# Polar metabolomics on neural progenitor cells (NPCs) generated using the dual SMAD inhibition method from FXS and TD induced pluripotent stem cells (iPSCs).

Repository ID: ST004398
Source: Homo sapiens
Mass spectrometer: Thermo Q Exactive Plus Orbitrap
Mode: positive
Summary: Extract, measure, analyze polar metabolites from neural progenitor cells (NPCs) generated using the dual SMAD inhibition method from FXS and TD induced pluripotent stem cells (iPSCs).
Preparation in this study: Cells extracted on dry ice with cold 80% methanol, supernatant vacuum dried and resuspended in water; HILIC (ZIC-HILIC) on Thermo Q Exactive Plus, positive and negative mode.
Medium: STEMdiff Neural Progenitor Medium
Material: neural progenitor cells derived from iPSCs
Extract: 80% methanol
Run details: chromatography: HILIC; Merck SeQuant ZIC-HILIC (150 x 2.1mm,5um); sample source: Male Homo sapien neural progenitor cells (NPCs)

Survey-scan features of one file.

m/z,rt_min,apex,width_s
572.488,0.12,4.2e4,17
154.123,0.12,3.5e4,13
105.074,0.17,3.8e4,14
174.112,0.22,3.6e4,12
400.167,0.24,3.2e4,6
109.065,0.27,3.1e4,13
277.180,0.29,4.9e4,27
190.134,0.29,3.6e4,12
103.131,0.29,3.5e4,12
171.157,0.31,6.2e4,29
252.159,0.34,4.8e4,79
208.100,0.34,4.1e4,26
436.342,0.36,4.3e4,10
277.105,0.36,4.0e4,14
230.175,0.36,3.9e4,25
284.961,0.39,4.6e4,9
185.115,0.39,4.4e4,17
235.180,0.39,4.1e4,7
161.060,0.39,3.5e4,10
185.154,0.41,4.3e4,40
197.154,0.41,3.9e4,13
99.075,0.46,5.2e4,23
174.149,0.46,4.0e4,17
353.207,0.48,5.4e4,50
103.131,0.48,4.7e4,10
140.071,0.48,4.4e4,19
115.095,0.48,3.7e4,22
204.088,0.53,4.4e4,23
182.118,0.53,4.3e4,19
322.910,0.53,4.3e4,19
211.133,0.53,4.2e4,14
201.160,0.53,4.0e4,20
81.070,0.53,3.7e4,17
207.138,0.53,3.7e4,17
123.051,0.55,3.4e4,14
277.128,0.58,5.6e4,98
93.041,0.58,4.9e4,102
140.107,0.58,4.4e4,29
316.188,0.58,3.4e4,14
545.460,0.60,3.4e4,13
130.155,0.63,5.0e4,16
127.062,0.63,5.0e4,49
284.961,0.63,4.8e4,60
142.098,0.63,4.4e4,24
228.123,0.63,4.2e4,12
517.430,0.63,4.2e4,10
156.158,0.63,4.1e4,12
211.108,0.63,3.8e4,16
180.113,0.63,3.6e4,12
231.149,0.65,7.9e4,56
177.106,0.65,6.7e4,56
116.119,0.65,6.6e4,22
171.157,0.65,6.5e4,22
141.077,0.65,5.5e4,89
113.091,0.65,5.3e4,25
112.112,0.65,5.0e4,33
428.275,0.65,4.2e4,32
135.044,0.65,4.0e4,22
290.269,0.65,3.8e4,12
242.130,0.65,3.6e4,14
288.253,0.65,3.6e4,14
168.102,0.67,4.8e4,20
105.074,0.67,4.3e4,27
468.389,0.67,3.5e4,10
120.102,0.70,5.7e4,32
195.113,0.70,4.7e4,27
208.133,0.70,4.6e4,9
235.181,0.70,4.5e4,12
179.070,0.70,4.1e4,13
283.165,0.70,4.0e4,27
214.217,0.70,3.9e4,7
187.098,0.72,5.6e4,25
244.098,0.72,4.9e4,72
173.082,0.72,4.5e4,68
178.109,0.75,5.9e4,73
183.113,0.75,5.6e4,42
170.137,0.75,4.5e4,13
162.066,0.75,4.4e4,14
190.126,0.75,4.3e4,24
212.106,0.75,4.3e4,68
124.112,0.75,4.3e4,14
211.144,0.75,4.0e4,9
197.165,0.77,1.9e5,101
130.164,0.77,6.7e4,35
234.149,0.77,6.6e4,98
201.147,0.77,5.5e4,14
215.175,0.77,5.3e4,55
400.887,0.77,4.9e4,43
214.099,0.77,4.9e4,33
115.050,0.77,4.2e4,24
164.071,0.77,4.0e4,10
297.242,0.77,4.0e4,13
107.086,0.77,3.7e4,26
205.108,0.79,4.5e4,12
119.061,0.79,4.4e4,12
130.154,0.82,6.1e4,50
153.091,0.82,4.7e4,78
161.071,0.82,4.3e4,22
221.074,0.82,3.6e4,20
154.061,0.84,4.8e4,13
188.129,0.84,3.7e4,26
243.120,0.87,5.9e4,53
140.071,0.87,4.8e4,19
131.156,0.87,4.7e4,20
257.150,0.87,4.2e4,14
211.169,0.87,3.8e4,17
329.159,0.87,3.6e4,10
327.078,0.89,5.1e4,66
170.081,0.89,4.4e4,26
208.100,0.89,4.1e4,16
174.112,0.89,4.0e4,24
130.163,0.91,4.8e4,36
277.180,0.94,5.2e4,53
223.173,0.96,4.7e4,56
275.175,0.96,4.6e4,20
102.067,0.99,8.1e4,94
99.075,0.99,6.4e4,72
229.202,0.99,6.3e4,26
419.315,0.99,6.1e4,48
181.108,0.99,4.5e4,62
204.088,0.99,4.2e4,23
81.070,0.99,4.1e4,12
184.133,0.99,4.0e4,13
200.093,0.99,3.9e4,9
173.115,1.01,6.3e4,45
140.107,1.01,4.4e4,29
133.097,1.01,4.2e4,14
164.071,1.01,4.0e4,10
123.051,1.01,3.1e4,20
145.986,1.03,7.1e4,33
73.085,1.03,5.0e4,99
206.103,1.03,3.9e4,12
99.044,1.03,3.6e4,9
468.390,1.06,4.7e4,12
220.118,1.06,4.6e4,63
162.091,1.06,4.3e4,26
258.243,1.06,4.0e4,14
186.113,1.08,5.0e4,39
241.180,1.08,4.2e4,16
119.061,1.08,3.8e4,10
137.065,1.08,3.6e4,17
101.071,1.11,3.2e5,91
163.098,1.11,2.5e5,105
98.080,1.11,2.1e5,9
152.082,1.11,1.9e5,115
120.102,1.11,7.3e4,43
165.114,1.11,7.1e4,23
203.121,1.11,6.9e4,14
84.064,1.11,5.4e4,42
186.008,1.11,4.9e4,45
147.092,1.11,4.9e4,27
96.064,1.11,4.8e4,24
180.113,1.11,3.9e4,17
154.123,1.11,3.6e4,17
166.123,1.18,4.7e4,20
106.087,1.20,4.0e4,10
210.149,1.20,3.1e4,9
169.122,1.23,5.0e4,14
135.081,1.23,4.8e4,46
353.207,1.23,4.7e4,39
124.053,1.23,3.2e4,30
207.138,1.23,3.2e4,7
436.342,1.25,4.4e4,10
440.358,1.25,4.1e4,42
163.087,1.25,3.9e4,14
133.097,1.25,3.8e4,39
138.091,1.27,5.6e4,66
329.159,1.27,3.9e4,14
130.164,1.27,3.9e4,9
182.118,1.30,4.4e4,37
144.077,1.32,3.6e4,26
178.098,1.35,5.6e4,49
148.097,1.35,4.9e4,91
253.191,1.35,3.9e4,23
211.144,1.35,3.6e4,13
206.118,1.37,6.1e4,24
179.070,1.37,5.2e4,50
195.113,1.37,5.0e4,20
161.071,1.37,4.3e4,20
103.131,1.37,4.1e4,39
123.081,1.39,4.3e4,45
213.185,1.39,3.6e4,10
181.122,1.39,3.1e4,7
428.275,1.39,3.1e4,10
96.056,1.42,8.1e4,104
168.113,1.42,6.9e4,81
229.170,1.42,6.0e4,27
201.123,1.42,5.3e4,32
115.050,1.42,5.1e4,19
76.076,1.42,4.9e4,79
165.114,1.42,4.5e4,12
288.253,1.42,4.2e4,20
112.112,1.42,4.0e4,37
490.425,1.42,4.0e4,17
163.087,1.42,3.9e4,23
160.087,1.42,3.1e4,10
214.108,1.42,3.1e4,10
160.901,1.44,4.8e4,12
216.123,1.44,4.3e4,32
130.154,1.44,3.3e4,12
84.056,1.47,1.3e5,81
257.233,1.47,7.3e4,76
111.075,1.47,4.4e4,29
116.144,1.47,4.1e4,26
212.033,1.47,3.9e4,7
267.159,1.49,5.4e4,60
272.222,1.49,4.3e4,23
148.090,1.51,6.0e4,24
142.098,1.51,4.9e4,23
262.144,1.51,4.4e4,42
206.154,1.54,7.0e4,52
176.093,1.54,6.4e4,81
208.170,1.54,4.7e4,36
229.236,1.54,4.4e4,17
111.044,1.54,4.0e4,23
183.194,1.56,5.6e4,32
218.154,1.56,5.2e4,10
523.600,1.56,4.5e4,14
166.123,1.56,4.1e4,20
394.352,1.56,4.0e4,19
183.113,1.59,6.7e4,29
171.157,1.59,5.3e4,17
204.088,1.59,5.2e4,39
393.297,1.59,4.8e4,7
154.061,1.59,4.7e4,48
275.175,1.59,4.6e4,33
156.158,1.59,4.4e4,12
135.081,1.59,3.9e4,13
181.122,1.59,3.7e4,10
223.173,1.59,3.6e4,10
169.134,1.61,4.3e5,97
149.074,1.61,2.5e5,79
177.106,1.61,6.6e4,29
153.139,1.61,6.1e4,26
178.098,1.61,6.0e4,19
135.092,1.61,5.6e4,22
182.093,1.61,5.5e4,76
122.097,1.61,5.5e4,37
290.075,1.61,5.0e4,23
243.099,1.61,5.0e4,10
176.020,1.61,4.7e4,17
165.114,1.61,4.5e4,14
197.129,1.61,4.4e4,19
438.379,1.61,4.2e4,12
244.933,1.61,4.1e4,36
193.142,1.61,4.1e4,27
140.107,1.61,3.9e4,14
261.110,1.61,3.9e4,12
400.887,1.61,3.8e4,12
142.159,1.61,3.7e4,16
185.117,1.61,3.7e4,14
468.389,1.61,3.3e4,14
182.190,1.63,3.8e5,46
136.087,1.63,3.4e5,91
127.087,1.63,3.2e5,112
137.082,1.63,2.1e5,93
175.098,1.63,2.0e5,69
150.103,1.63,1.5e5,36
138.103,1.63,1.4e5,35
129.139,1.63,1.4e5,42
185.128,1.63,1.2e5,27
205.108,1.63,7.5e4,42
243.120,1.63,6.0e4,20
142.061,1.63,6.0e4,104
116.062,1.63,5.4e4,39
127.062,1.63,5.3e4,35
278.202,1.63,5.1e4,58
183.186,1.63,5.0e4,9
125.090,1.63,5.0e4,22
195.149,1.63,4.8e4,20
245.136,1.63,4.7e4,14
425.215,1.63,4.6e4,60
199.108,1.63,4.5e4,37
187.097,1.63,4.4e4,30
189.114,1.63,4.4e4,30
305.303,1.63,4.4e4,23
213.123,1.63,4.3e4,13
322.910,1.63,4.2e4,49
176.082,1.63,4.1e4,23
174.149,1.63,4.0e4,16
184.133,1.63,4.0e4,13
211.144,1.63,4.0e4,9
119.061,1.63,3.8e4,7
135.044,1.63,3.8e4,14
188.129,1.63,3.8e4,30
209.128,1.63,3.6e4,22
132.121,1.66,7.8e4,86
168.123,1.66,4.6e4,27
169.122,1.66,4.5e4,12
273.189,1.66,3.0e4,13
124.112,1.68,4.9e4,17
286.958,1.68,4.3e4,39
160.097,1.71,4.6e4,40
78.956,1.71,4.5e4,7
99.067,1.73,4.9e4,60
105.074,1.73,4.8e4,36
186.113,1.73,4.0e4,10
203.107,1.75,4.6e4,37
123.081,1.75,4.5e4,12
214.099,1.78,6.1e4,22
797.530,1.80,3.5e5,7
337.273,1.83,4.9e5,9
365.305,1.83,4.1e5,7
311.258,1.83,3.9e5,9
775.548,1.83,3.6e5,7
818.588,1.83,1.9e5,7
766.560,1.83,1.8e5,6
363.289,1.83,1.6e5,9
810.527,1.83,9.4e4,7
784.185,1.83,8.8e4,6
754.499,1.83,8.6e4,9
769.506,1.83,8.4e4,7
739.826,1.83,7.5e4,6
904.590,1.85,5.4e5,7
906.605,1.85,4.9e5,7
577.519,1.85,4.4e5,9
814.559,1.85,4.2e5,9
816.574,1.85,3.5e5,9
575.504,1.85,2.4e5,9
313.274,1.85,2.3e5,10
625.519,1.85,2.3e5,7
887.563,1.85,2.1e5,7
880.590,1.85,2.1e5,7
605.550,1.85,2.0e5,9
889.578,1.85,1.7e5,9
840.574,1.85,1.7e5,7
902.575,1.85,1.4e5,6
504.324,1.85,1.2e5,6
208.100,1.85,1.1e5,9
749.531,1.85,1.0e5,9
844.605,1.85,9.6e4,7
762.528,1.87,4.3e5,7
680.481,1.87,3.7e5,9
431.388,1.87,3.1e5,9
538.520,1.87,2.9e5,9
812.544,1.87,2.5e5,9
760.512,1.87,2.4e5,17
842.589,1.87,1.9e5,6
601.519,1.87,1.8e5,9
219.174,1.87,1.0e5,7
748.521,1.87,9.8e4,7
752.558,1.90,6.7e5,14
766.537,1.90,5.2e5,11
724.527,1.90,4.6e5,13
726.542,1.90,4.1e5,18
165.091,1.90,3.1e5,9
770.567,1.90,2.9e5,30
892.627,1.90,2.3e5,10
473.399,1.90,2.3e5,9
81.505,1.90,2.1e5,9
729.561,1.90,2.0e5,33
520.509,1.90,2.0e5,11
430.379,1.90,2.0e5,9
371.101,1.90,1.9e5,9
84.507,1.90,1.9e5,13
914.640,1.90,1.9e5,11
740.523,1.90,1.7e5,11
689.149,1.90,1.6e5,14
628.195,1.90,1.5e5,7
700.572,1.90,1.3e5,7
778.575,1.90,1.1e5,6
708.512,1.90,1.0e5,6
447.346,1.90,9.2e4,6
864.567,1.90,8.6e4,6
702.542,1.92,4.6e5,40
429.372,1.92,2.8e5,10
700.527,1.92,2.6e5,16
870.614,1.92,2.3e5,10
836.617,1.92,1.9e5,11
958.666,1.92,1.8e5,10
714.507,1.92,1.7e5,7
980.678,1.92,1.5e5,6
848.601,1.92,1.5e5,9
826.589,1.92,1.3e5,7
936.653,1.92,1.2e5,9
690.509,1.92,1.2e5,7
82.728,1.92,1.2e5,10
728.522,1.94,4.2e5,14
770.605,1.94,3.0e5,33
338.342,1.94,2.9e5,9
780.551,1.94,2.8e5,17
369.351,1.94,2.0e5,14
742.574,1.94,1.5e5,10
733.843,1.94,1.2e5,11
834.596,1.94,1.1e5,6
84.061,1.94,1.0e5,9
84.397,1.97,4.9e5,16
277.180,1.97,4.6e5,10
678.506,1.97,4.4e5,18
718.537,1.97,4.4e5,26
340.248,1.97,4.3e5,10
341.316,1.97,3.3e5,17
838.631,1.97,3.1e5,24
84.284,1.97,3.0e5,14
754.538,1.97,2.9e5,14
87.176,1.97,2.7e5,17
330.227,1.97,2.2e5,7
772.584,1.97,2.2e5,30
81.170,1.97,2.1e5,13
444.332,1.97,2.0e5,7
